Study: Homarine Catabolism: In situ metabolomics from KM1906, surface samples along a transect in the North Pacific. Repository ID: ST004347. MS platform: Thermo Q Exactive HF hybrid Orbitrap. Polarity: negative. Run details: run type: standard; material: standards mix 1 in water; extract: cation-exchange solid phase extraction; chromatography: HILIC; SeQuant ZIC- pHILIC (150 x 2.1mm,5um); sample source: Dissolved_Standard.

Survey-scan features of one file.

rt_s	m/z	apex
185	109.040	2.1e5
186	136.051	7.3e4
187	249.970	7.2e4
187	337.907	6.2e4
191	117.091	1.8e5
192	169.098	7.7e4
192	138.019	7.0e4
192	129.055	6.4e4
194	95.975	5.9e4
194	124.067	4.7e4
195	135.970	9.5e4
195	63.961	7.3e4
195	151.039	7.0e4
197	167.057	8.2e4
198	227.202	9.1e4
198	234.932	7.7e4
198	157.011	7.5e4
199	84.008	2.0e5
199	74.024	1.8e5
199	121.012	1.3e5
199	150.001	4.8e4
200	124.090	4.3e4
201	61.115	1.9e5
201	120.020	1.4e5
201	144.975	5.9e4
202	138.019	8.2e4
203	227.058	1.1e5
203	211.787	4.9e4
204	111.019	7.8e4
205	212.130	1.3e5
205	313.931	6.8e4
205	136.051	5.5e4
207	168.050	7.4e4
207	336.899	7.2e4
207	123.056	6.5e4
207	131.035	4.5e4
209	135.944	2.7e5
209	318.032	1.4e5
209	206.163	8.0e4
209	107.024	4.8e4
